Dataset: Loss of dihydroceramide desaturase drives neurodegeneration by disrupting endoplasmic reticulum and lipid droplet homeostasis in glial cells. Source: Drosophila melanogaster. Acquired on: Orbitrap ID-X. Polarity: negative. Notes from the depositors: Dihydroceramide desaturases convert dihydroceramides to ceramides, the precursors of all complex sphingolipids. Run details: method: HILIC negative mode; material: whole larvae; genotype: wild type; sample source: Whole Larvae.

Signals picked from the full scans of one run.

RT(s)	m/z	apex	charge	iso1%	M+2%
94	89.024	2.6e6	-	-	-
94	116.928	3.2e5	-	-	-
95	87.009	1.4e6	-	-	-
95	116.929	2.9e5	-	-	-
96	89.024	2.4e6	-	-	-
97	89.024	2.9e6	-	-	-
97	116.929	3.3e5	-	-	-
98	89.024	3.2e6	-	-	-
99	89.024	3.7e6	-	-	-
100	116.929	3.9e5	-	-	-
101	89.024	4.9e6	-	-	-
101	194.082	1.4e6	1	10	-
101	116.929	4.5e5	-	-	-
101	93.009	3.5e5	-	-	-
103	89.024	7.7e6	1	0	1
104	94.981	8.0e5	-	-	-
104	116.928	5.1e5	-	-	-
104	478.295	4.3e5	1	18	2
104	135.945	3.9e5	1	3	39
104	195.086	3.7e5	1	16	-
104	87.009	7.1e5	-	-	-
104	452.279	5.9e5	1	19	-
104	191.083	4.4e5	1	9	-
104	450.263	4.0e5	1	18	-
104	93.009	3.9e5	1	4	-
104	227.140	3.1e5	1	10	-
104	83.025	2.5e5	1	4	8
105	194.082	1.2e7	1	11	-
105	89.024	4.2e7	-	-	-
105	132.012	9.8e5	1	4	4
106	187.042	8.8e5	-	-	-
106	151.040	3.4e5	1	8	-
106	89.024	4.8e7	1	4	1
107	89.024	4.9e7	1	3	1
107	186.046	6.7e5	1	4	21
108	218.103	4.7e6	1	10	1
108	187.042	2.8e6	1	5	1
108	88.041	4.5e5	1	4	-
108	89.024	4.1e7	1	0	-
109	90.028	1.0e6	1	14	-
111	128.035	7.3e5	1	7	-
112	155.010	4.8e5	1	5	1
112	393.059	2.4e5	1	9	-
114	94.981	9.7e5	-	-	-
115	128.035	1.3e6	1	6	-
116	94.981	9.8e5	-	-	-
117	89.024	3.2e6	-	-	-
117	94.981	9.5e5	-	-	-
117	89.024	3.0e6	-	-	-
118	89.024	3.4e6	-	-	-
119	128.035	1.2e6	-	-	-
120	111.020	3.1e5	-	-	-
121	89.024	2.8e6	-	-	-
121	111.020	4.3e5	1	4	-
123	111.020	4.6e5	-	-	-
124	94.981	1.1e6	1	0	-
126	89.024	2.3e6	1	3	-
126	94.981	1.0e6	-	-	-
126	128.035	8.6e5	-	-	-
128	89.024	2.1e6	-	-	-
128	137.024	2.3e5	1	7	-
129	128.035	8.4e5	-	-	-
133	89.024	1.7e6	-	-	-
133	94.981	1.1e6	-	-	-
133	128.035	7.8e5	-	-	-
135	94.981	1.1e6	-	-	-
137	89.024	1.4e6	-	-	-
137	94.981	1.0e6	-	-	-
137	94.981	1.0e6	-	-	-
138	89.024	1.2e6	1	3	-
140	89.024	1.1e6	-	-	-
141	94.981	1.1e6	-	-	-
142	128.035	4.3e5	-	-	-
142	94.981	1.0e6	-	-	-
143	89.024	1.2e6	-	-	-
143	135.945	2.9e5	-	-	-
143	94.981	1.2e6	-	-	-
144	255.089	2.8e5	1	11	-
145	94.981	1.1e6	-	-	-
145	134.047	5.1e5	-	-	-
147	94.981	1.1e6	-	-	-
147	128.035	3.2e5	-	-	-
149	89.024	1.0e6	-	-	-
150	134.047	9.4e5	1	5	-
150	93.009	2.2e5	-	-	-
153	94.981	1.0e6	-	-	-
155	134.047	6.0e5	-	-	-
156	93.010	2.3e5	-	-	-
157	89.024	8.1e5	-	-	-
158	356.134	9.0e5	1	14	-
158	392.111	6.4e5	1	13	26
160	89.024	7.2e5	-	-	-
161	94.981	9.1e5	-	-	-
161	111.020	4.6e5	-	-	-
162	94.981	9.5e5	-	-	-
162	128.035	2.3e5	-	-	-
163	94.981	9.2e5	-	-	-
163	135.945	2.1e5	-	-	-
164	128.035	2.3e5	-	-	-
164	111.020	1.4e6	-	-	-
164	93.009	2.7e5	-	-	-
165	134.895	3.2e5	-	-	-
166	255.233	2.0e5	-	-	-
167	243.062	4.1e6	1	10	1
167	94.981	9.2e5	-	-	-
167	202.079	4.3e5	-	-	-
167	111.020	1.4e6	1	4	-
167	280.042	7.3e5	1	11	-
168	134.895	2.8e5	-	-	-
169	94.981	8.7e5	-	-	-
169	279.039	7.4e6	-	-	-
169	281.036	2.5e6	1	10	-
169	93.010	2.6e5	-	-	-
172	93.010	2.8e5	-	-	-
172	94.981	7.8e5	-	-	-
174	128.035	2.4e5	-	-	-
174	135.031	1.2e6	-	-	-
175	94.981	6.9e5	-	-	-
175	128.035	2.4e5	-	-	-
177	89.024	5.0e5	-	-	-
178	93.010	2.6e5	-	-	-
179	135.031	8.0e5	1	5	-
181	93.010	2.2e5	-	-	-
183	128.035	2.1e5	-	-	-
184	89.024	3.6e5	-	-	-
186	128.035	2.2e5	-	-	-
188	89.024	3.3e5	-	-	-
190	151.026	3.0e5	-	-	-
192	89.024	3.5e5	-	-	-
192	94.981	5.2e5	-	-	-
193	128.035	2.3e5	-	-	-
194	151.026	1.2e6	-	-	-
195	226.997	5.6e5	-	-	-
199	89.024	2.9e5	-	-	-
199	94.981	5.0e5	-	-	-
200	151.026	2.4e6	1	6	-
201	89.024	3.0e5	-	-	-
201	128.035	2.1e5	-	-	-
202	151.026	2.4e6	1	6	1
203	93.009	2.3e5	-	-	-
205	164.072	2.6e6	1	10	-
207	94.981	4.0e5	-	-	-
207	94.981	4.0e5	-	-	-
207	128.035	2.2e5	-	-	-
208	94.981	4.3e5	-	-	-
210	226.997	6.7e5	-	-	-
210	228.994	2.2e5	-	-	-
214	94.981	4.1e5	-	-	-
215	89.024	2.4e5	-	-	-
222	130.087	6.8e5	-	-	-
222	94.981	3.9e5	-	-	-
223	228.994	3.8e5	1	6	-
223	93.009	2.3e5	-	-	-
224	130.087	1.4e6	-	-	-
224	89.024	2.6e5	-	-	-
224	94.981	4.2e5	-	-	-
225	226.997	1.2e6	1	6	2
225	202.079	2.8e5	-	-	-
225	89.024	2.6e5	-	-	-
226	268.077	8.1e5	-	-	-
228	267.074	7.5e6	-	-	-
228	130.087	2.8e6	-	-	-
228	303.050	1.6e6	-	-	-
228	305.047	5.0e5	-	-	-
229	89.025	2.1e5	-	-	-
230	130.087	3.1e6	1	7	-
232	130.087	3.1e6	1	7	-
234	215.033	3.8e5	-	-	-
234	151.026	2.0e5	-	-	-
236	96.970	2.3e5	-	-	-
237	96.970	2.4e5	-	-	-
238	128.035	2.9e5	-	-	-
238	178.051	2.1e5	-	-	-
238	179.056	1.0e6	1	6	1
238	173.009	3.0e5	1	6	-
238	135.030	2.5e5	1	3	-
240	130.087	3.6e6	-	-	-
240	94.981	5.7e5	-	-	-
242	94.981	7.3e5	-	-	-
244	130.087	4.5e6	1	7	-
246	130.087	4.5e6	-	-	-
246	94.981	8.8e5	-	-	-
246	89.024	2.8e5	-	-	-
246	290.088	2.6e5	1	9	1
251	167.016	2.8e5	-	-	-
253	148.044	1.2e6	1	5	-
254	148.044	1.1e6	1	6	5
254	167.021	5.5e7	1	6	1
254	335.049	9.9e6	1	10	1
254	124.015	6.4e5	1	5	-
255	168.018	8.1e5	1	6	-
256	148.044	8.1e5	-	-	-
259	94.981	8.9e5	-	-	-
260	195.051	9.2e5	1	5	1
261	93.009	2.5e5	-	-	-
262	94.981	9.1e5	-	-	-
263	94.981	8.8e5	-	-	-
264	93.010	2.4e5	-	-	-
264	89.024	2.3e5	-	-	-
265	245.043	1.3e6	1	6	1
